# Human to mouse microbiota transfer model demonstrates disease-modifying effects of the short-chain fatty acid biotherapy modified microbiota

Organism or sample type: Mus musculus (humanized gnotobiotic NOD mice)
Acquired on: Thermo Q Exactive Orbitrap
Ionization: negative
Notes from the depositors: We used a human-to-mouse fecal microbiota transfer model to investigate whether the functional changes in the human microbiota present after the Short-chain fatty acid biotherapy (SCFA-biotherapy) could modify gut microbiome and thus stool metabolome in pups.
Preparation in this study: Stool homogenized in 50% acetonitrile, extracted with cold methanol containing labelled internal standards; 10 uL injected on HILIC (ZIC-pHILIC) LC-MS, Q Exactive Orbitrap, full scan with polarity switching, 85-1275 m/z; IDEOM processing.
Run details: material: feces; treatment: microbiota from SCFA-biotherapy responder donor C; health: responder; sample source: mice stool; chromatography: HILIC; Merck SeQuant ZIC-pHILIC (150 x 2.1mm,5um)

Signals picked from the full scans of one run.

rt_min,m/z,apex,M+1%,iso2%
4.31,247.1342,2.2e6,-,-
4.31,183.1387,2.1e6,-,-
4.33,281.6318,2.6e6,-,-
4.33,359.1893,2.5e6,-,-
4.33,455.3522,1.9e6,-,-
4.34,349.0020,2.5e6,-,-
4.36,337.3111,2.6e6,-,-
4.36,247.1620,1.8e6,-,-
4.36,312.2276,1.7e6,-,-
4.36,241.1994,1.5e6,-,-
4.37,397.2588,2.6e6,-,-
4.37,269.1756,2.1e6,-,-
4.37,468.2373,2.1e6,-,-
4.37,562.4910,1.9e6,-,-
4.39,532.3012,2.0e6,-,-
4.40,305.1060,1.9e6,-,-
4.40,197.1182,1.3e6,-,-
4.42,275.1485,2.1e6,-,-
4.42,486.2240,2.0e6,-,-
4.43,394.2275,1.9e6,-,-
4.43,272.2311,1.7e6,-,-
4.45,449.3261,1.9e6,-,-
4.46,305.1753,2.0e6,-,-
4.46,487.3067,1.8e6,-,-
4.46,275.2021,1.2e6,-,-
4.48,406.2675,2.5e6,-,-
4.48,605.4046,2.4e6,-,-
4.48,395.1640,1.8e6,-,-
4.49,472.3506,2.0e6,-,-
4.52,301.1444,2.7e6,-,-
4.52,393.2276,2.6e6,-,-
4.54,277.2012,2.0e6,-,-
4.55,439.1852,1.8e6,-,-
4.55,581.3272,1.8e6,-,-
4.55,324.6334,1.7e6,-,-
4.55,272.0931,1.4e6,-,-
4.57,410.2274,2.3e6,-,-
4.57,197.1183,2.0e6,-,-
4.57,440.2673,2.0e6,-,-
4.57,277.2329,1.9e6,-,-
